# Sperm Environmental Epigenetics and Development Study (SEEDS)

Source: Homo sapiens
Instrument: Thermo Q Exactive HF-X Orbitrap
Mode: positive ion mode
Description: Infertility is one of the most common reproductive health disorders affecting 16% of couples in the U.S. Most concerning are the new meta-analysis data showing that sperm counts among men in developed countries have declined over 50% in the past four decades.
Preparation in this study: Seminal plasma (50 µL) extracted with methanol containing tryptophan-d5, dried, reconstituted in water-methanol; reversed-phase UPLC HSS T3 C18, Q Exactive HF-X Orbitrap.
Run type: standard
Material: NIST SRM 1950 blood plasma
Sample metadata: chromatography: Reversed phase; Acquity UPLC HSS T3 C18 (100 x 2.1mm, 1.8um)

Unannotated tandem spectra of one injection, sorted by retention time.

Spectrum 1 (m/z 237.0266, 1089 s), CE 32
strong (>30%): 223.064 108.959 106.943
medium (5-30%): 191.025 207.070 73.047 71.048 209.032 148.973 150.988 126.969 222.954 107.051 76.933 116.984 161.011 160.975 205.002 122.974 225.081 189.006 177.004

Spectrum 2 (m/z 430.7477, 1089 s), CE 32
strong (>30%): 86.096 160.012 143.047 204.540

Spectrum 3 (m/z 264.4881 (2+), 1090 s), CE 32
strong (>30%): 227.451 234.459 236.457 227.951
medium (5-30%): 220.444 146.974 243.465 289.919 236.956 234.957 229.449 218.449 128.964 220.945 96.938 74.937 243.966 209.879 72.937 225.456 211.439 229.953

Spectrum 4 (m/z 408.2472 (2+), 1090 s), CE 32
strong (>30%): 478.329 86.096 338.165
medium (5-30%): 184.074 163.016 479.331 337.166 125.000 502.331 170.996 419.255 339.167 171.993 190.003 185.012 225.043 226.040 95.086 189.006 240.055 186.008
weak (<5%): 239.056

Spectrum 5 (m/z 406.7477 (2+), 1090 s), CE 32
strong (>30%): 335.167 478.330 86.096
medium (5-30%): 334.169 333.152 479.334 163.016 502.330 336.170 125.000 184.073 329.179 419.256 331.135
weak (<5%): 311.170

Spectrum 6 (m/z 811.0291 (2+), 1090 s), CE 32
strong (>30%): 526.330 478.329 184.074 527.333
medium (5-30%): 125.000 479.332 497.233 163.015 502.332 185.076 599.504 496.235 1095.736 181.026 839.494 313.273 498.231 1096.741 363.986 1143.734 419.258 600.504

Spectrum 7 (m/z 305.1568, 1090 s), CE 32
strong (>30%): 305.158 220.884 218.868 202.873
medium (5-30%): 290.962 219.875 201.866 67.935 203.880 234.900 51.940 242.905 216.888 221.886 230.867 232.883 84.938 102.948 217.860
weak (<5%): 236.878 272.950 184.863

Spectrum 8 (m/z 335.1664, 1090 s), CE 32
strong (>30%): 335.167
medium (5-30%): 333.151 331.135 321.228 303.216
weak (<5%): 237.058 72.937 283.113 255.071 329.120 281.098 55.935 215.049 90.948 189.005 243.069 178.980 279.090 70.958 81.070 126.984 303.148

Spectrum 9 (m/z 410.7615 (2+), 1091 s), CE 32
strong (>30%): 478.329 86.097 479.333 343.195 184.074
medium (5-30%): 163.014 124.999 192.998 341.163 480.331 419.252 87.099 481.341 194.996 333.180 71.086 71.073 181.028 342.155 127.894 152.149 63.352

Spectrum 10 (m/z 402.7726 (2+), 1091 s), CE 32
strong (>30%): 327.214 478.326 150.556
medium (5-30%): 117.396 396.435 377.484

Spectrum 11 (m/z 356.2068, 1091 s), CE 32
strong (>30%): 356.204
medium (5-30%): 86.096 134.118 162.113 308.975 290.965 218.865 296.954 202.873 100.111 165.093 220.882 103.884 58.065 111.997 135.018

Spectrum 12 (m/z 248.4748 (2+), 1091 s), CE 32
strong (>30%): 227.453 236.459 220.445 159.067 188.021 289.916 235.019 146.975
medium (5-30%): 100.950 227.952 353.320 159.397 51.883 94.689

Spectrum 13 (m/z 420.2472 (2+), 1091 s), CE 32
strong (>30%): 478.329 184.074 86.097
medium (5-30%): 479.329 362.168 163.016 125.000 295.027 240.100 155.962 95.086 71.085 140.984 229.037 223.025 109.100 302.798
weak (<5%): 145.016 196.244 404.894 60.877

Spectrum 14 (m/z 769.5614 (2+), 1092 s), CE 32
strong (>30%): 184.074
medium (5-30%): 780.552 502.330 146.982 758.569 597.487 781.554 721.479 125.000 478.330 185.077
weak (<5%): 759.576

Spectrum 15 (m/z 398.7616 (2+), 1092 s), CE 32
strong (>30%): 319.194 478.330 337.205
medium (5-30%): 86.097 320.198 479.325 351.219 163.015 419.256 502.326 125.000 313.208
weak (<5%): 478.180 338.201

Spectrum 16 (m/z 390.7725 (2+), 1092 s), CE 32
strong (>30%): 478.331 321.227 303.219
medium (5-30%): 86.097 149.024 322.228 304.220 479.332 300.948 335.244 376.924 282.934 163.015 99.045 124.999 339.239 81.069 144.996 780.914 95.086 348.015 419.243

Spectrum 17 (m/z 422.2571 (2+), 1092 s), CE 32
strong (>30%): 184.075 478.327 86.097 302.794 104.107 81.070 256.004
medium (5-30%): 279.987 496.340 617.017 67.055 312.027 100.941 117.066 91.053 227.129 157.610

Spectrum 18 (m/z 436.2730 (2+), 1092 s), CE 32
strong (>30%): 302.792 291.144 295.025 508.454 86.097 71.086

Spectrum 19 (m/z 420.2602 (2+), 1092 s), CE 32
strong (>30%): 478.329 184.073 86.096
medium (5-30%): 125.000 163.016 479.332 420.261 362.168 295.029 155.963 95.086 81.070 109.101 302.773 71.086 71.073 220.932 154.523
weak (<5%): 307.029 104.107 240.101 140.984

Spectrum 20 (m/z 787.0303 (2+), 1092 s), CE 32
strong (>30%): 502.329 478.329
medium (5-30%): 503.333 575.504 184.073 496.233 163.016 479.333 125.000 1071.734 497.233 443.255 363.985 1070.732 815.491 576.505 558.249 520.234
weak (<5%): 419.256 1094.732 1095.730

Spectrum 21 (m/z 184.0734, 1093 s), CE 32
strong (>30%): 184.073 86.097
medium (5-30%): 125.000
weak (<5%): 60.081 98.984 170.057 102.948 151.942 170.934 137.958 104.106 104.947 169.950 106.961

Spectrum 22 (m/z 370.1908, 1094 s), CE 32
strong (>30%): 311.295 338.164 322.950 304.941
medium (5-30%): 202.873 310.934 220.885 190.004 218.871 155.962 171.993 335.389 186.010 324.950 342.398 333.401 310.284 336.962 349.904 226.042 240.057 292.927

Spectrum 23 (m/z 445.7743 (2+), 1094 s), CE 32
strong (>30%): 478.327 504.343 86.097 184.073 337.170
medium (5-30%): 163.016 505.344 124.999 479.329 502.331 338.163 155.962 161.137 189.009 389.224 407.741 93.361 281.430 82.579 131.109 112.014

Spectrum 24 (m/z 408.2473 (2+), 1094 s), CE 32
strong (>30%): 478.329 86.096 338.165 184.074
medium (5-30%): 479.337 163.014 125.001 337.167 502.329 419.257 171.993 190.005 226.042 339.167 189.008 170.996 240.055 71.086 185.011 186.009 155.962 81.070

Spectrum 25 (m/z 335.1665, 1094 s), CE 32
strong (>30%): 335.163
medium (5-30%): 333.151 331.136 321.230 303.219 303.142
weak (<5%): 218.890 237.058 72.938 288.971 200.880 128.964 320.927 216.874 329.118 283.113 255.074 220.874 189.004 285.132 178.980 55.935

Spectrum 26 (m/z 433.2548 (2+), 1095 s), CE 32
strong (>30%): 184.074 478.330 86.096 504.345
medium (5-30%): 125.000 163.015 479.331 362.164 155.961 505.349 419.257 189.005 388.180 174.990 71.073 190.004 181.025 552.341 169.977 526.326 140.985 131.000

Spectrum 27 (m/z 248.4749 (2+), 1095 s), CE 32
strong (>30%): 227.450 188.021 236.459 159.067 146.974 147.991 220.442 227.952 234.026 186.006
medium (5-30%): 289.916 99.044 233.154 236.957 220.942 217.012 170.998 235.016 113.060 229.449 203.029 105.035

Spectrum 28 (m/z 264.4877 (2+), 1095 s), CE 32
strong (>30%): 227.451 234.459 236.457
medium (5-30%): 227.953 220.444 146.974 234.960 243.465 236.957 229.448 289.917 96.938 128.965 243.965 218.446 209.879 210.880 220.943 241.861 74.938 271.909 211.440

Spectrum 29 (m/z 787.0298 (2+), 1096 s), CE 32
strong (>30%): 184.074
medium (5-30%): 185.077 186.078 125.000 502.330

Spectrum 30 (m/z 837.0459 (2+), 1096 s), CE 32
strong (>30%): 526.330 504.345 184.074 527.332
medium (5-30%): 552.346 125.000 505.350 478.329 163.016 625.519 1147.754 181.026 865.509 522.252 523.251 363.986 553.349 626.523 1148.761 339.290 479.334 1169.752
